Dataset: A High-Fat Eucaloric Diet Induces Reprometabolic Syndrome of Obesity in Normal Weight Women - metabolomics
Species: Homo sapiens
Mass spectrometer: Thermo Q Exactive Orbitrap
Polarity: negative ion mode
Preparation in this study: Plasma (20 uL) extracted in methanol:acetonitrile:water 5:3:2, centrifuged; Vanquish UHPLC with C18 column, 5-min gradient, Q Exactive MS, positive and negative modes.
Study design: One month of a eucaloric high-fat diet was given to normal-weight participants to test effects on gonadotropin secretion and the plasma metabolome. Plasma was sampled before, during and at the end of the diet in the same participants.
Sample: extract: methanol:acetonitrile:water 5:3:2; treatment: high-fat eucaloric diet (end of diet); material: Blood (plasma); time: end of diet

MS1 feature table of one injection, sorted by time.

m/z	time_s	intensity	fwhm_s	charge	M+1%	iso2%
271.941	72	2.0e4	39	-	-	-
226.999	72	1.4e4	7	-	-	-
186.999	73	1.6e4	4	-	-	-
80.000	73	1.4e4	6	-	-	-
189.010	73	2.3e4	15	-	-	-
244.028	73	1.5e4	11	-	-	-
107.049	74	4.8e4	17	-	-	-
79.956	74	2.3e4	16	-	-	-
131.035	74	1.8e4	11	-	-	-
237.007	74	3.6e4	13	-	-	-
221.012	74	1.3e4	9	-	-	-
94.982	75	2.6e4	5	-	-	-
190.006	75	1.2e4	10	-	-	-
149.936	76	1.3e4	15	-	-	-
238.870	77	4.3e4	44	-	-	-
155.946	77	2.7e4	38	-	-	-
142.025	77	2.5e4	39	-	-	-
110.974	77	2.1e4	34	-	-	-
156.943	77	1.9e4	36	-	-	-
273.883	77	1.5e4	39	-	-	-
176.949	77	1.4e4	16	-	-	-
172.965	77	1.3e4	11	-	-	-
85.003	77	3.4e5	38	-	-	-
76.969	77	2.4e5	44	-	-	-
95.979	77	2.0e5	45	-	-	-
174.954	77	1.6e5	39	-	-	-
232.979	77	7.2e4	39	-	-	-
149.060	77	3.5e4	11	-	-	-
96.983	77	3.4e4	44	-	-	-
156.040	77	3.0e4	30	-	-	-
122.974	77	3.0e4	43	-	-	-
83.026	77	1.6e4	10	-	-	-
293.892	77	1.5e4	26	-	-	-
233.924	77	1.4e4	33	-	-	-
114.933	78	3.3e5	46	-	-	-
72.992	78	1.5e5	41	-	-	-
94.003	78	2.7e4	38	-	-	-
92.964	78	1.5e4	15	-	-	-
145.032	78	1.5e4	39	-	-	-
169.025	78	1.3e4	18	-	-	-
290.894	78	1.4e4	20	-	-	-
136.936	79	1.6e4	41	-	-	-
274.897	79	1.2e4	11	-	-	-
116.924	80	3.5e4	8	-	-	-
90.018	81	7.4e4	38	-	-	-
272.883	81	7.0e4	32	-	-	-
133.922	81	1.2e4	11	-	-	-
145.086	82	1.2e4	14	-	-	-
219.077	84	1.3e4	10	-	-	-
156.954	84	1.8e5	3	-	-	-
194.939	84	1.4e5	14	-	-	-
156.920	84	8.7e4	11	-	-	-
254.961	84	7.4e4	15	-	-	-
200.944	84	7.2e4	3	-	-	-
178.962	84	6.8e4	6	-	-	-
178.902	84	6.5e4	3	-	-	-
122.966	84	5.6e4	3	-	-	-
138.909	84	5.3e4	14	-	-	-
180.925	84	4.7e4	3	-	-	-
166.957	84	4.3e4	2	-	-	-
234.932	84	3.9e4	3	-	-	-
184.967	84	3.2e4	3	-	-	-
254.907	84	2.6e4	11	-	-	-
174.920	84	2.4e4	3	-	-	-
136.969	84	1.9e4	6	-	-	-
195.939	84	1.8e4	31	-	-	-
314.928	84	1.7e4	23	-	-	-
200.910	84	1.6e4	5	-	-	-
242.942	84	1.5e4	3	-	-	-
241.945	84	1.3e4	3	-	-	-
162.959	84	2.6e5	2	-	-	-
184.949	84	2.2e5	3	-	-	-
100.984	84	1.6e5	5	-	-	-
240.945	84	1.5e5	4	-	-	-
228.932	84	1.4e5	2	-	-	-
188.939	84	1.2e5	2	-	-	-
204.970	84	1.1e5	3	-	-	-
198.965	84	7.2e4	4	-	-	-
150.961	84	5.6e4	3	-	-	-
262.928	84	5.1e4	3	-	-	-
163.967	84	4.9e4	4	-	-	-
222.927	84	4.6e4	2	-	-	-
270.943	84	4.3e4	2	-	-	-
144.974	84	4.1e4	3	-	-	-
294.904	84	3.6e4	2	-	-	-
182.988	84	3.6e4	5	-	-	-
206.949	84	3.3e4	2	-	-	-
202.960	84	3.3e4	2	-	-	-
244.875	84	3.2e4	2	-	-	-
116.961	84	3.0e4	4	-	-	-
276.943	84	2.7e4	3	-	-	-
220.913	84	2.5e4	5	-	-	-
300.912	84	2.5e4	6	-	-	-
322.949	84	2.4e4	3	-	-	-
246.898	84	2.4e4	2	-	-	-
334.897	84	2.4e4	2	-	-	-
164.956	84	2.2e4	5	-	-	-
272.922	84	2.1e4	2	-	-	-
268.925	84	2.1e4	2	-	-	-
177.982	84	1.8e4	6	-	-	-
182.923	84	1.7e4	2	-	-	-
400.870	84	1.7e4	2	-	-	-
118.950	84	1.6e4	3	-	-	-
140.977	84	1.6e4	2	-	-	-
178.979	84	1.4e4	5	-	-	-
185.949	84	1.3e4	2	-	-	-
236.912	84	1.3e4	3	-	-	-
83.026	84	1.3e4	8	-	-	-
310.936	84	1.2e4	2	-	-	-
168.972	85	5.1e4	4	-	-	-
224.942	85	3.1e4	3	-	-	-
208.921	85	2.7e4	3	-	-	-
290.915	85	1.5e4	2	-	-	-
256.927	85	1.0e5	3	-	-	-
296.919	85	4.3e4	3	-	-	-
124.982	85	1.4e4	2	-	-	-
190.954	86	3.2e5	3	-	-	-
258.943	86	2.5e5	3	-	-	-
230.955	86	1.1e5	4	-	-	-
324.915	86	1.0e5	3	-	-	-
232.925	86	8.3e4	36	-	-	-
206.897	86	7.6e4	4	-	-	-
252.937	86	5.2e4	3	-	-	-
398.903	86	3.7e4	2	-	-	-
330.915	86	3.1e4	4	-	-	-
406.918	86	3.0e4	2	-	-	-
338.930	86	2.9e4	3	-	-	-
320.925	86	2.5e4	3	-	-	-
308.933	86	2.4e4	3	-	-	-
266.953	86	2.3e4	4	-	-	-
246.890	86	2.2e4	3	-	-	-
230.948	86	2.0e4	3	-	-	-
364.907	86	2.0e4	2	-	-	-
344.931	86	1.7e4	4	-	-	-
164.971	86	1.6e4	2	-	-	-
178.972	86	1.4e4	5	-	-	-
186.929	86	1.3e4	4	-	-	-
142.948	86	1.3e4	2	-	-	-
288.953	86	3.5e5	3	1	5	-
354.925	86	3.4e5	3	1	6	-
176.983	86	3.3e5	7	-	-	-
220.965	86	2.9e5	4	-	-	-
232.965	86	2.6e5	4	-	-	-
300.953	86	2.3e5	4	-	-	-
326.930	86	1.9e5	2	-	-	-
356.941	86	1.5e5	3	-	-	-
394.918	86	1.3e5	2	-	-	-
102.955	86	1.3e5	4	-	-	-
128.979	86	1.1e5	4	-	-	-
244.971	86	9.3e4	4	-	-	-
340.946	86	7.5e4	4	-	-	-
392.902	86	7.3e4	2	-	-	-
272.958	86	7.3e4	3	-	-	-
462.905	86	7.2e4	3	-	-	-
408.933	86	5.9e4	3	-	-	-
184.915	86	5.3e4	4	-	-	-
460.890	86	4.3e4	3	-	-	-
104.952	86	4.1e4	4	-	-	-
274.886	86	3.9e4	3	-	-	-
298.943	86	3.2e4	4	-	-	-
129.975	86	2.9e4	4	-	-	-
474.905	86	2.4e4	2	-	-	-
466.890	86	2.2e4	2	-	-	-
276.909	86	2.1e4	2	-	-	-
412.918	86	2.0e4	3	-	-	-
93.990	86	1.9e4	6	-	-	-
238.932	86	1.7e4	2	-	-	-
422.913	86	1.7e5	3	-	-	-
438.944	86	6.7e4	4	-	-	-
424.929	86	5.6e4	3	-	-	-
530.893	86	4.9e4	3	-	-	-
528.877	86	4.3e4	2	-	-	-
542.893	86	2.2e4	3	-	-	-
568.869	86	2.1e4	2	-	-	-
342.873	86	2.0e4	2	-	-	-
480.906	86	1.8e4	2	-	-	-
154.995	86	1.5e4	3	-	-	-
218.963	87	9.4e4	41	-	-	-
490.936	87	2.8e4	4	-	-	-
140.979	87	2.0e4	5	-	-	-
302.969	87	3.6e5	3	1	6	-
316.985	87	3.2e5	6	1	8	-
234.981	87	2.7e5	5	-	-	-
316.948	87	2.5e5	5	-	-	-
368.941	87	2.3e5	3	-	-	-
382.956	87	1.7e5	6	-	-	-
436.928	87	1.7e5	3	-	-	-
384.972	87	1.6e5	5	-	-	-
370.956	87	1.5e5	3	-	-	-
504.916	87	1.3e5	3	-	-	-
490.900	87	1.1e5	3	-	-	-
466.939	87	8.1e4	4	-	-	-
558.888	87	7.2e4	3	-	-	-
384.936	87	7.1e4	4	-	-	-
572.903	87	6.9e4	3	-	-	-
452.960	87	6.9e4	4	-	-	-
476.921	87	5.8e4	3	-	-	-
229.019	87	5.6e4	2	-	-	-
171.001	87	5.6e4	8	-	-	-
258.987	87	5.5e4	7	-	-	-
